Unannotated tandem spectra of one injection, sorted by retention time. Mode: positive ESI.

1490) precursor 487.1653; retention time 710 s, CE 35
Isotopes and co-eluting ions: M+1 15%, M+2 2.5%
469.2766 11
456.3986 10
452.4809 3
443.2350 6
355.2796 7
324.9588 100
324.3082 36
308.2975 7
277.0527 4
258.8613 2
240.8914 2
162.8514 11

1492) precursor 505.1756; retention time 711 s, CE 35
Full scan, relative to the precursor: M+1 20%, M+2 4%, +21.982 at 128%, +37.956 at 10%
487.2953 100
486.5754 65
468.9445 23
460.0446 14
383.3105 31
343.3969 22
325.0229 93
228.0234 15
197.1000 20

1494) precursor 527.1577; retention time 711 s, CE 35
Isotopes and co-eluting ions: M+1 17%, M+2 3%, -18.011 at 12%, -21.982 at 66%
509.2316 4
467.2558 8
437.2878 2
366.2949 2
365.1697 100
347.1186 24
203.1031 1
185.0890 2

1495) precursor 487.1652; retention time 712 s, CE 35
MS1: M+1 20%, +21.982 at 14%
468.3814 3
414.9034 3
324.9359 100
302.0022 2
289.1992 18
270.9569 7
241.0623 2
228.8736 1
162.9763 13
145.0312 4

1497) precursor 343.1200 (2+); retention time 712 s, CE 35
367.2576 9
324.8044 100
310.9264 13
305.9956 14
260.1196 25
214.0679 19
182.0985 11
128.0763 5

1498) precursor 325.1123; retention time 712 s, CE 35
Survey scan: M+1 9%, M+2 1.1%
308.1169 9
292.9946 1
289.8770 75
288.8716 11
279.0889 3
271.8015 20
270.2949 8
269.2070 100
268.1020 27
260.0402 7
258.7476 5
257.9557 1
254.1359 7
252.2445 1
248.2002 5
235.9122 4
225.9785 1
223.9286 1
213.2542 1
200.1281 2
163.9653 3
162.9926 4
145.9786 4
144.9724 5

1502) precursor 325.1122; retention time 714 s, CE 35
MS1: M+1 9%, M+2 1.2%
308.0381 14
289.9752 100
289.2983 29
271.9607 24
270.2441 5
269.2411 53
268.2021 13
259.9099 20
254.0416 6
253.0184 3
247.9188 2
243.9156 2
222.7814 2
217.8993 1
212.0019 9
163.8594 2
162.8861 9
144.9623 5

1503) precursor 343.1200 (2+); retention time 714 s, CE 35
325.1013 100
253.2977 33
246.5704 83
184.7311 58
113.9959 77

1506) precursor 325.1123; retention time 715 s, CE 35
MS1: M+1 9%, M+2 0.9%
308.1808 4
305.2838 1
289.9655 100
281.2426 2
272.0171 27
270.3337 2
269.2400 39
268.0699 10
261.7349 3
260.1727 3
259.3163 20
241.1439 1
206.1576 2
163.9591 5
128.1268 2

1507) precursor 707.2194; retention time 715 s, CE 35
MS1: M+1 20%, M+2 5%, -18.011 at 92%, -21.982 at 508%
545.2051 10
544.2690 15
543.2641 3
527.2728 2
526.3220 2
479.4149 1
365.2280 100

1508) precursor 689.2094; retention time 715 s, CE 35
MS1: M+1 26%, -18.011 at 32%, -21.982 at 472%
629.3008 3
528.2267 2
527.1885 100
509.3179 11
365.1585 16
347.1575 11

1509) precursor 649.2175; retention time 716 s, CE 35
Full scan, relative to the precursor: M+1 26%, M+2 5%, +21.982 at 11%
632.4405 100
507.4006 95
486.8671 18
390.3094 69
326.0900 80
283.7479 79

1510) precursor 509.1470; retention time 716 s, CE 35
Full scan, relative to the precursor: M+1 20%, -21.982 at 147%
348.2460 4
347.1432 100

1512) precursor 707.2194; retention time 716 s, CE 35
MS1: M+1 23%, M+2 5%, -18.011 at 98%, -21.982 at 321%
647.4130 3
617.4548 1
545.3594 29
544.2814 29
543.2138 9
527.2484 4
526.3738 2
525.7729 2
507.8079 1
466.9186 1
383.0655 3
381.8228 2
365.2415 100
305.2157 1

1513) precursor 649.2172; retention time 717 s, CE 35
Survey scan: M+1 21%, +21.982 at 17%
632.4034 76
614.1003 100
605.8204 14
582.9150 51
493.5358 61

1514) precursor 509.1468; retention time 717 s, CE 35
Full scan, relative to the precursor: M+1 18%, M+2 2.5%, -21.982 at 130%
348.2086 3
347.1213 100

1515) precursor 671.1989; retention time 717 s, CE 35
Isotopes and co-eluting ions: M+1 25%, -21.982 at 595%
510.2567 2
509.2424 100
347.1445 22

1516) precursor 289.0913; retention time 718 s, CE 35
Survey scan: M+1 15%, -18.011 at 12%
270.9634 100
261.0199 10
258.9375 2
252.9402 48
243.1888 5
240.9795 3
235.0110 3
229.2213 3
224.9587 4
223.0086 11
214.9744 3
211.0116 8
204.8280 8
199.0183 4
198.2152 4
194.8767 3
192.9911 3
189.1860 3
186.9552 3
177.2033 2
170.9995 8
162.8790 8
153.0376 3
144.9211 5
138.1675 3
127.0122 15
126.0220 2
108.9023 3

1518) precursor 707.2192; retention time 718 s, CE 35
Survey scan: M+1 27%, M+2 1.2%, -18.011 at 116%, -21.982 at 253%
545.4119 10
544.2766 16
543.3811 6
527.2988 2
526.6287 2
403.4289 1
402.2327 1
383.1829 2
381.2637 2
376.4097 1
365.1976 100
347.3318 1

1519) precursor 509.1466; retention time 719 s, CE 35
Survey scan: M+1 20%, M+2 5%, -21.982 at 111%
348.2274 4
347.1061 100

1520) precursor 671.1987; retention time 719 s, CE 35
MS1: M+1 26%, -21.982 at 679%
510.3032 1
509.2338 100
347.1983 20

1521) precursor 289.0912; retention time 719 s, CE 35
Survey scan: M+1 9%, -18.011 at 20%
271.1525 100
260.9380 12
259.1773 13
252.9652 49
242.9236 10
241.1068 12
235.0888 8
228.9044 5
228.0757 4
225.1039 11
223.0670 14
210.9543 13
207.1928 4
204.8810 7
198.9099 12
192.9615 4
188.9061 12
183.1664 4
181.0536 4
164.8107 9
163.0335 11
162.1820 3
144.9296 10
134.8511 4
126.9991 19
125.9774 13
107.9811 17
98.9525 4

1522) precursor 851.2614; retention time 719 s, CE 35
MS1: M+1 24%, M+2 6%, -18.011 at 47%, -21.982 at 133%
791.2924 2
689.2765 100
671.4662 8
527.3011 27
509.2849 12
437.2520 1
365.1266 4
347.1556 5

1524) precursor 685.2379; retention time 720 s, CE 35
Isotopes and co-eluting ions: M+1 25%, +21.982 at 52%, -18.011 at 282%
667.2397 29
648.4593 13
626.4736 100
598.3641 47
579.8513 32
547.3868 12
523.5926 12
511.9071 9
505.3463 6
504.2615 10
495.3697 19
482.3493 9
464.3849 7
436.1636 13
433.1874 10
429.3326 11
420.3405 6
419.3135 16
357.8662 11
342.7021 10
338.1071 29
331.2628 10

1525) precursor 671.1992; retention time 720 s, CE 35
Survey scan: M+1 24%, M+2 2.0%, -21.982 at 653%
510.3336 1
509.2217 100
347.1472 21

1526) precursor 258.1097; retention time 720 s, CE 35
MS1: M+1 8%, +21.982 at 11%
103.9674 100

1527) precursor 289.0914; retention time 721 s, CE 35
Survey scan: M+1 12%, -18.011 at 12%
280.1411 2
271.0613 100
269.9320 1
261.0329 5
259.0341 5
252.9489 27
243.1438 9
241.1746 3
229.1340 6
227.8405 1
225.0432 11
223.0843 7
210.9862 8
206.9662 3
199.2327 2
194.9674 4
182.9696 2
181.1416 2
164.8120 13
162.9724 11
153.0869 4
145.0132 8
134.8834 3
126.9075 8
126.0158 5
116.8740 2
108.8798 1
98.8882 2

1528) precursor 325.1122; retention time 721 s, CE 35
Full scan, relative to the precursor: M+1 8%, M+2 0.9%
309.2160 19
291.0350 100
290.3584 24
288.8748 24
288.1168 2
273.0297 19
271.1658 6
270.2132 4
269.3115 4
260.8132 18
259.7650 2
258.8596 5
255.0461 4
250.8873 6
248.9783 2
245.1873 2
237.0287 2
233.2428 3
229.0557 2
228.0515 3
215.1605 2
214.1252 2
165.0513 3
163.9203 4
162.8889 5
146.8243 3
146.0201 2
144.8862 6

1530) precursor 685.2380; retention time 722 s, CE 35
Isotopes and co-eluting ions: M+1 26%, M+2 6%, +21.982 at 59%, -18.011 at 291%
668.2445 67
667.5848 100
666.6544 88
648.9431 33
639.6422 25
612.6036 45
597.2335 21
595.6083 41
572.8600 43
568.4050 34
543.6833 41
523.2592 95
429.3082 56
396.6779 55
347.4056 45

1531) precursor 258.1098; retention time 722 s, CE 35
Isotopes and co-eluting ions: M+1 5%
103.9991 100

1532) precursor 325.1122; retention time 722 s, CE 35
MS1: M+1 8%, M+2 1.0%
309.1912 8
300.0984 4
290.9062 100
290.2206 18
288.7726 17
273.1589 30
271.1827 9
260.8730 22
259.2574 3
257.8399 2
254.8088 6
251.2020 4
248.0213 1
247.0385 2
232.8830 2
228.9605 2
225.2074 1
222.8877 3
218.9415 2
217.8872 1
216.9243 2
194.0668 2
164.9423 6
163.8755 6
162.8560 3
129.1512 1
128.1072 3
127.0882 3

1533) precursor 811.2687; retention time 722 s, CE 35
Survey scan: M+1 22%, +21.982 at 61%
775.8117 22
736.9620 15
723.4829 57
722.3633 18
706.3937 39
684.7626 16
679.5656 33
677.3811 21
647.0907 100
614.2035 47
583.7973 48
569.0257 31
492.5032 19
488.9360 31
481.2791 17
464.2000 44
317.2258 74
316.0704 21

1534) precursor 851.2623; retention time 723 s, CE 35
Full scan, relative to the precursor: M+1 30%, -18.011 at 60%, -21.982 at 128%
791.4141 2
761.4637 2
689.3754 100
671.4245 10
629.4937 1
527.2504 29
509.3050 14
365.1970 8
347.0206 4

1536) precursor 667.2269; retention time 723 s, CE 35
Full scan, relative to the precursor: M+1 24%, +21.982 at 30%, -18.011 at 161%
648.9130 70
648.2288 27
546.8930 2
504.3547 12
487.5781 14
483.7099 5
365.1371 4
325.8905 2
325.0543 100
271.1337 19
260.0746 3
258.8751 1
251.7962 1
240.7935 2

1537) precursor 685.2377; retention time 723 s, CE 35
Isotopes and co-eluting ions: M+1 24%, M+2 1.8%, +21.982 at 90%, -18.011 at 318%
666.5281 100
649.7715 16
648.8422 14
643.2812 44
598.5295 54
536.8904 45
486.4337 45
475.3718 9
332.1232 61
325.1323 10
288.3549 23

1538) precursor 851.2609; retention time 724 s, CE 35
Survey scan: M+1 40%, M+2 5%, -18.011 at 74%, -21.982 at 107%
833.5134 1
791.3414 4
761.2557 1
690.3578 2
689.3413 100
671.3325 11
599.3849 1
527.3001 27
509.3006 14
365.1851 6
347.1464 3

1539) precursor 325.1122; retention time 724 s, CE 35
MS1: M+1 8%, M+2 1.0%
309.2625 15
290.9872 100
289.1414 26
273.1264 93
271.0980 21
270.2795 23
268.1407 18
261.1052 17
258.3087 6
253.0471 10
251.0663 11
214.1198 20
213.0806 9
171.0940 8
164.8638 18
163.0064 8
146.9477 15

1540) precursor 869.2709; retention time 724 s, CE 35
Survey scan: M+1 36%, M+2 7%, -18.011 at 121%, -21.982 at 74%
851.3897 11
823.3345 5
822.6777 3
809.4487 12
808.6923 7
794.6503 4
781.8796 3
765.5023 7
752.8290 3
747.9370 6
707.2631 100
706.3632 81
705.1725 24
689.2865 11
688.4411 6
642.7047 5
613.2767 3
569.2982 10
545.2533 5
543.1611 13
527.3575 46
526.3513 17
524.9938 12
484.0688 8
434.4320 3
365.4261 4
317.7813 4
299.0116 10

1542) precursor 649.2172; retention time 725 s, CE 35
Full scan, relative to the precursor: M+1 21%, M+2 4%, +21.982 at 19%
631.4588 5
629.4203 2
574.0916 2
549.3845 4
547.3149 2
540.4310 3
469.2528 3
433.3688 2
432.4937 3
324.9512 100
288.8156 16
271.2003 3

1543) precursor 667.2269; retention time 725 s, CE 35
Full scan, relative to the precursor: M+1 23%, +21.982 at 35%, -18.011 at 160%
649.5191 7
648.7950 48
623.2272 5
514.5695 31
504.9627 4
504.0333 10
486.9241 46
485.9974 27
469.1483 3
358.8540 3
343.1029 5
325.0381 100
323.8371 8
288.8336 10
271.1273 16
241.1508 4

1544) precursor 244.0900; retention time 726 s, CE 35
111.9072 100

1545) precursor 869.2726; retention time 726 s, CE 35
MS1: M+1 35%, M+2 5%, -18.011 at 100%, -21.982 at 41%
852.2211 4
826.7245 5
809.6792 5
804.6656 16
707.3265 100
706.2984 63
705.1984 6
688.2422 38
676.6624 3
673.7018 4
610.6174 6
604.6865 3
569.4789 6
561.5238 8
545.4141 10
544.6687 30
543.2029 5
527.2307 38
526.4190 25
365.1009 13

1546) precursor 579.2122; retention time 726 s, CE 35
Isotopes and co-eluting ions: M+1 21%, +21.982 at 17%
562.5093 2
534.2948 7
524.0878 2
519.3257 3
487.0261 13
470.9703 1
462.3665 6
452.3652 4
417.1559 6
416.4076 10
410.0033 1
408.2594 3
406.9222 12
370.2310 7
363.9599 4
352.1469 8
324.9522 100
288.8793 18
271.2841 1
258.2365 5
254.9960 19
253.1194 5
235.1277 2
165.0233 2

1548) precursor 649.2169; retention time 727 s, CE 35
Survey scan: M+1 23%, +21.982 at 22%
632.5996 2
630.9840 6
629.6042 3
612.8183 2
603.8698 6
532.5547 3
506.1290 1
487.0281 29
486.0569 13
450.2412 3
332.1513 1
325.1182 100
307.3077 1
289.3482 1
288.6970 27
270.7052 4
259.3116 1
252.9980 1
244.0382 1
235.0319 2

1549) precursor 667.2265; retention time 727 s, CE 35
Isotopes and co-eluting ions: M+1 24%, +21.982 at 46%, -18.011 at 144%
648.9427 25
648.2823 32
647.0483 7
641.8160 11
630.5552 9
576.4467 3
535.4737 6
505.0828 16
488.7784 8
487.4861 18
486.5447 69
469.1441 6
325.9211 9
325.0250 100
324.3976 15
322.9417 7
288.9366 5
271.2284 7
253.7291 2
241.2841 2
203.8472 2

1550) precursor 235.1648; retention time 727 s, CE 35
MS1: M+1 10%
131.9766 7
117.9415 100

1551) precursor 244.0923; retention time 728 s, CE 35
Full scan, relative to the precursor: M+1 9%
111.8976 100

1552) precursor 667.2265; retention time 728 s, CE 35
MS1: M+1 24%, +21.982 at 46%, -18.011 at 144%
640.4155 8
607.2487 55
598.0106 100
505.0800 79
371.1306 15
343.0463 11
325.7184 31
289.7846 15
272.8334 20

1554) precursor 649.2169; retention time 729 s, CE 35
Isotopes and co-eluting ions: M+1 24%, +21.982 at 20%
631.2981 11
559.2188 8
545.9089 14
486.8045 100
324.9954 85
306.2654 11
288.1382 21
270.8470 29
235.1163 14

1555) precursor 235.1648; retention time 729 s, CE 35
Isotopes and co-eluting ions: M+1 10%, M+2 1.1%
176.0710 1
132.0584 7
117.9198 100

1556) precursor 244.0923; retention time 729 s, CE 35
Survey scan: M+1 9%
111.9057 100

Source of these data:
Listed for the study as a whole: food metagenome, blank sample
MS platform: LTQ-FT (Thermo Fisher Scientific)
Run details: food: Bread; organism: food metagenome
Dataset: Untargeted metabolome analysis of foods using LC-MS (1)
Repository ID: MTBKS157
